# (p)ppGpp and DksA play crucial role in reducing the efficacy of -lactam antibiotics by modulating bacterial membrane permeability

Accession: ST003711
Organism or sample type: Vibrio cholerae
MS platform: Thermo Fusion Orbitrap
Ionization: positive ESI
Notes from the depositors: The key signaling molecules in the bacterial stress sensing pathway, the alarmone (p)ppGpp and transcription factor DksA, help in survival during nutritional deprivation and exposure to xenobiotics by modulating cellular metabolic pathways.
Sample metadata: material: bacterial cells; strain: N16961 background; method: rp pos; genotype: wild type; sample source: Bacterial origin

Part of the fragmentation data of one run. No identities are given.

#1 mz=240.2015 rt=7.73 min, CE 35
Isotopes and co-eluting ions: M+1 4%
[51.907=380 / 52.904=408 / 121.100=480 / 173.807=496 / 202.134=438 / 240.202=999]

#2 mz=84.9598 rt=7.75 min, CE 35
[50.478=846 / 50.782=794 / 51.244=858 / 52.656=776 / 54.693=913 / 56.965=999 / 61.967=884]

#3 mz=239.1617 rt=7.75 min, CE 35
[72.997=128 / 73.964=129 / 95.086=213 / 133.049=134 / 239.163=999]

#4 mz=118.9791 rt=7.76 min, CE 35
[69.070=741 / 72.045=898 / 72.081=999 / 87.081=970 / 91.055=857 / 103.115=553]

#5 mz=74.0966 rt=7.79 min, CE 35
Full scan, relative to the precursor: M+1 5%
[54.559=74 / 70.628=84 / 74.097=999]

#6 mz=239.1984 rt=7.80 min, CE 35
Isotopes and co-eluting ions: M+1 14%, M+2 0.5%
[81.070=85 / 93.939=60 / 95.086=72 / 170.011=61 / 192.803=52 / 239.199=999]

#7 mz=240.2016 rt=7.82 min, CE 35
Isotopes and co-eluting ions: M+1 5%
[54.926=283 / 63.963=248 / 109.881=323 / 152.045=259 / 154.196=295 / 160.053=266 / 224.068=275 / 240.202=999]

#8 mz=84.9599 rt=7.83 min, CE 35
[52.307=606 / 56.965=999 / 59.246=504 / 59.278=592 / 65.209=519 / 70.490=541]

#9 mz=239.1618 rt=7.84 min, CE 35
[57.070=152 / 70.103=214 / 95.086=252 / 119.086=164 / 123.118=154 / 138.027=232 / 168.805=168 / 239.163=999]

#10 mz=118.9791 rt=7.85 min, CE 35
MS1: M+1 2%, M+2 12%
[68.055=354 / 69.070=685 / 72.045=704 / 72.081=593 / 87.081=999 / 91.055=474]

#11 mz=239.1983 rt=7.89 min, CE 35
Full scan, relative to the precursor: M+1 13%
[70.938=60 / 80.948=91 / 89.060=77 / 91.055=70 / 91.058=98 / 120.144=64 / 138.027=58 / 147.903=59 / 159.940=56 / 239.199=999]

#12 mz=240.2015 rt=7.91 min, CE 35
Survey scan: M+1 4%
[50.973=440 / 52.915=487 / 62.034=538 / 99.019=468 / 102.052=506 / 240.203=999]

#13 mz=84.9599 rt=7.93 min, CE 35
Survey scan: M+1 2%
[51.217=906 / 64.861=830 / 69.357=906 / 73.635=953 / 77.026=999]

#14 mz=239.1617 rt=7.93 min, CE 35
[67.054=143 / 127.985=156 / 210.759=131 / 239.163=999]

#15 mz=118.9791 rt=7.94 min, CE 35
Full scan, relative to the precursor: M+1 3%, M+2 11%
[60.902=462 / 69.070=884 / 72.045=877 / 72.081=917 / 76.948=455 / 77.883=408 / 87.081=650 / 91.055=999]

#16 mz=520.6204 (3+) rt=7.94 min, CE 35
[67.761=106 / 82.198=112 / 86.097=999 / 215.140=289 / 223.089=113 / 243.135=362 / 299.063=240 / 300.063=319 / 301.059=115 / 305.108=116 / 390.995=115 / 394.737=129 / 452.757=105 / 520.623=196 / 541.921=106 / 593.846=234 / 594.350=115 / 617.198=122 / 659.366=462 / 659.868=402 / 660.369=185 / 796.940=106]

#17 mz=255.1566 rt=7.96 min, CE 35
[55.054=53 / 57.070=108 / 67.055=73 / 69.070=158 / 71.086=71 / 81.070=100 / 83.086=137 / 85.102=56 / 93.070=69 / 95.086=71 / 97.102=70 / 107.086=110 / 109.102=65 / 121.102=63 / 130.159=49 / 225.043=71 / 255.158=999]

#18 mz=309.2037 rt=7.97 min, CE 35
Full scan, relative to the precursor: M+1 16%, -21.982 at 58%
[59.050=92 / 73.028=76 / 80.948=83 / 84.960=118 / 105.047=79 / 133.101=80 / 309.205=999]

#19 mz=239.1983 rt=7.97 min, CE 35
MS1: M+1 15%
[59.916=65 / 78.015=49 / 82.114=50 / 91.055=60 / 104.898=67 / 123.117=67 / 196.780=59 / 239.199=999]

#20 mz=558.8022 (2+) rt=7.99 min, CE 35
[64.772=45 / 69.070=58 / 70.065=88 / 86.097=999 / 102.056=52 / 130.087=46 / 143.118=52 / 147.113=86 / 171.114=57 / 199.145=45 / 215.140=408 / 243.135=557 / 244.139=66 / 248.161=77 / 345.214=378 / 460.241=76 / 558.804=186 / 573.326=96 / 743.433=88 / 874.478=169 / 875.480=45 / 898.386=44]

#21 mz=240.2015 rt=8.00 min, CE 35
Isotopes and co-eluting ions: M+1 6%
[144.130=713 / 205.125=947 / 220.154=652 / 240.202=999]

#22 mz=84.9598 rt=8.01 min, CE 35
[52.676=972 / 57.436=835 / 59.112=755 / 59.853=750 / 60.303=999 / 61.613=992 / 62.600=737 / 65.573=733 / 67.235=898 / 71.080=756 / 72.034=857 / 72.687=830]

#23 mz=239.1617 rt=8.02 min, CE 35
[57.070=133 / 95.086=120 / 148.924=105 / 218.959=137 / 239.163=999]

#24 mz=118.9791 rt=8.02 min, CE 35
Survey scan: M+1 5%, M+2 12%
[59.049=732 / 63.008=965 / 69.070=676 / 72.045=999 / 72.081=882]

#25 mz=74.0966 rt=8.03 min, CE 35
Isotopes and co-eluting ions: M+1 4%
[55.055=103 / 55.233=81 / 61.419=77 / 74.097=999]

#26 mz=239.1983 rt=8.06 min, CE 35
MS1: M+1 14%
[95.037=62 / 95.086=87 / 222.179=58 / 239.199=999]

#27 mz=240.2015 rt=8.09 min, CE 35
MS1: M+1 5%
[95.088=507 / 149.975=844 / 149.995=547 / 150.003=595 / 240.203=999]

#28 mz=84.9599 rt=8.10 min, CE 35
[51.064=999 / 62.038=997 / 82.927=967]

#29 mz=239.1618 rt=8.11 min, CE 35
[62.906=192 / 89.060=235 / 105.922=174 / 119.040=219 / 159.097=200 / 239.163=999]

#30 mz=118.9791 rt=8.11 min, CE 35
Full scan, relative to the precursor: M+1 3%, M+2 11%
[63.036=532 / 69.070=999 / 72.045=532 / 72.081=789 / 91.055=522 / 113.853=545]

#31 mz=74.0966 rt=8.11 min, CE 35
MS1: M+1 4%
[50.820=66 / 51.424=81 / 53.371=67 / 61.093=71 / 61.966=72 / 69.831=74 / 74.097=999]

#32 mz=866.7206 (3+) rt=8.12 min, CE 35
[54.578=164 / 61.011=163 / 70.065=164 / 83.477=172 / 104.053=999 / 134.770=166 / 140.485=166 / 150.059=413 / 172.117=214 / 173.536=437 / 204.890=167 / 217.138=259 / 231.099=194 / 281.100=329 / 281.423=191 / 316.838=167 / 680.025=186 / 1379.774=182 / 1406.979=191 / 1536.427=195 / 1641.398=179 / 1671.285=197]

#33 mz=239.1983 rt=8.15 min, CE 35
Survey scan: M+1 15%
[71.032=52 / 81.070=66 / 99.013=53 / 107.086=65 / 126.110=51 / 137.924=61 / 215.790=61 / 239.199=999]

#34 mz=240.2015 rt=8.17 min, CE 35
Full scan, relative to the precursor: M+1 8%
[50.987=256 / 65.045=252 / 74.943=264 / 80.948=301 / 121.031=269 / 151.089=282 / 240.202=999]

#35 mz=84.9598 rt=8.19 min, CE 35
[56.965=999 / 65.881=841 / 67.047=874]

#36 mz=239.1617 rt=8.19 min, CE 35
[57.070=126 / 67.957=120 / 109.102=122 / 118.971=118 / 121.888=114 / 209.821=105 / 223.039=115 / 231.887=109 / 239.163=999]

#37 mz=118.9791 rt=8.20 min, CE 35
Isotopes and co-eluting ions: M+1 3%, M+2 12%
[69.070=770 / 72.045=613 / 72.081=628 / 87.081=550 / 87.945=320 / 91.055=999 / 97.941=382 / 101.019=288 / 103.856=397 / 111.108=302]

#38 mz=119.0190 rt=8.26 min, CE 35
[56.942=309 / 69.070=673 / 86.080=322 / 87.081=489 / 91.055=999]

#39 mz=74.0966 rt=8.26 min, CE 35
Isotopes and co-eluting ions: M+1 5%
[52.873=54 / 55.055=61 / 55.416=52 / 55.971=54 / 74.097=999]

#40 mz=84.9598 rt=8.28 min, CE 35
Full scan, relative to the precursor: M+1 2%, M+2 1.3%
[52.759=938 / 53.797=999 / 73.370=917 / 80.221=907]

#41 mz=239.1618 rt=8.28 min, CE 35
[58.944=125 / 83.119=121 / 90.992=140 / 93.070=134 / 100.867=119 / 147.824=129 / 182.867=125 / 218.155=128 / 228.278=135 / 239.163=999]

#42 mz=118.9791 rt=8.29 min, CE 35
[59.049=346 / 69.070=443 / 72.045=430 / 72.081=657 / 87.081=295 / 91.055=999 / 98.947=288 / 102.105=323]

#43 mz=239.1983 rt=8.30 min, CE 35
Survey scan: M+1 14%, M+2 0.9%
[54.014=53 / 80.948=84 / 81.070=83 / 109.102=64 / 119.086=71 / 127.874=58 / 168.039=62 / 239.199=999]

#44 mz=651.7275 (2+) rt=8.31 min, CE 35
[56.050=190 / 61.011=112 / 70.065=79 / 104.053=999 / 105.057=46 / 113.072=84 / 133.032=237 / 150.059=579 / 161.075=62 / 189.070=66 / 213.088=90 / 246.091=91 / 281.100=103 / 344.129=115 / 395.144=52 / 456.193=85 / 483.173=93 / 511.685=86 / 640.226=52 / 642.726=49 / 675.381=47 / 777.279=54]

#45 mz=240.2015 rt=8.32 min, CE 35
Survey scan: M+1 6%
[113.870=398 / 145.064=342 / 179.198=381 / 240.203=999]

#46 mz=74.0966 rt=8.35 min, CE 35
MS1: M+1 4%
[52.731=63 / 58.691=71 / 59.691=72 / 70.455=72 / 74.097=999]

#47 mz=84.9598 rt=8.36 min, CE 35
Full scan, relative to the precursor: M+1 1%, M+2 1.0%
[56.965=999 / 59.285=884 / 61.879=849 / 64.670=781 / 66.266=779 / 70.621=762 / 70.960=852 / 75.850=796]

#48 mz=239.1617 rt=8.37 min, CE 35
[74.082=98 / 81.070=122 / 81.900=102 / 89.060=119 / 91.054=119 / 111.081=103 / 118.969=111 / 128.940=99 / 140.892=98 / 181.983=99 / 183.117=100 / 191.986=103 / 193.124=106 / 239.163=999]

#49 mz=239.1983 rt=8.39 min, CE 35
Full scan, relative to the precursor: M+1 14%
[67.055=96 / 67.982=62 / 69.878=64 / 81.070=91 / 99.113=55 / 102.001=55 / 109.102=62 / 119.086=66 / 193.124=79 / 203.172=65 / 239.199=999]

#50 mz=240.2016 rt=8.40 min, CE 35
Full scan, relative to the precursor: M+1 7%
[53.084=432 / 80.948=425 / 81.871=428 / 126.841=501 / 203.053=541 / 210.046=587 / 240.202=999]

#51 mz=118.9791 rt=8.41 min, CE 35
[56.957=323 / 69.070=605 / 72.045=428 / 87.081=431 / 91.055=999 / 104.943=299]

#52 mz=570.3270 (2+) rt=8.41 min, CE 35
[70.066=654 / 86.097=999 / 88.571=134 / 110.072=271 / 121.623=156 / 183.151=183 / 211.145=260 / 239.114=165 / 269.493=141 / 295.166=186 / 319.309=132 / 366.707=327 / 389.171=142 / 423.249=367 / 439.232=153 / 469.398=147 / 479.792=185 / 552.251=139 / 617.222=154 / 617.348=179 / 635.355=466 / 952.735=157]

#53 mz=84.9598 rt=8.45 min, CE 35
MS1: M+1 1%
[52.846=888 / 56.954=936 / 59.432=999 / 68.237=840 / 79.172=916]

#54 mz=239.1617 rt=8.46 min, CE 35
[65.009=108 / 84.959=97 / 107.086=116 / 123.081=190 / 125.957=107 / 139.936=102 / 160.003=106 / 239.163=999]

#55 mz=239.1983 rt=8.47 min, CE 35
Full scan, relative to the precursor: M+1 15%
[69.070=55 / 81.070=85 / 95.086=54 / 105.974=46 / 109.065=75 / 113.060=73 / 123.081=89 / 127.076=117 / 225.270=52 / 239.199=999]

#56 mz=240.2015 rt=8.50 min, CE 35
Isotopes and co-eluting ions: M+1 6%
[59.608=450 / 70.260=480 / 74.280=499 / 79.296=423 / 82.343=447 / 84.189=473 / 85.838=456 / 86.340=471 / 90.178=437 / 163.926=453 / 175.828=608 / 240.203=999]

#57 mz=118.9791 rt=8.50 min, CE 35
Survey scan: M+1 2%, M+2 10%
[69.070=842 / 72.045=978 / 72.081=960 / 73.890=545 / 87.081=817 / 91.055=999]

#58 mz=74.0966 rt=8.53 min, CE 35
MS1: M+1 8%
[50.227=52 / 54.941=53 / 55.055=76 / 60.267=52 / 60.739=54 / 64.504=51 / 65.663=55 / 74.097=999]

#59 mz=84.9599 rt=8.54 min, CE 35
[63.660=946 / 66.892=999 / 67.301=971]

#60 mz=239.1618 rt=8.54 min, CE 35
[55.055=115 / 69.034=98 / 81.070=170 / 109.065=115 / 109.102=114 / 113.060=164 / 119.086=136 / 127.076=340 / 226.260=110 / 239.163=999]

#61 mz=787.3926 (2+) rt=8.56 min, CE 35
[62.172=405 / 72.081=758 / 78.633=471 / 80.172=432 / 86.097=972 / 87.363=390 / 100.114=428 / 106.117=437 / 112.412=395 / 112.685=450 / 114.376=430 / 131.412=405 / 159.265=404 / 170.071=411 / 183.318=394 / 282.214=403 / 284.126=665 / 526.251=493 / 544.264=999 / 605.053=445 / 623.172=427 / 657.345=704]

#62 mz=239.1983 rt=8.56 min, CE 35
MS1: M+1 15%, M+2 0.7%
[56.029=51 / 81.070=111 / 97.065=63 / 109.065=60 / 127.076=130 / 137.947=56 / 145.065=64 / 148.079=56 / 153.947=56 / 193.123=64 / 227.023=64 / 239.200=999]

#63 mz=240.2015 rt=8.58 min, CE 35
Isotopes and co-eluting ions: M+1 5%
[83.898=353 / 98.892=331 / 119.053=310 / 132.073=349 / 139.043=317 / 147.160=380 / 240.203=999]
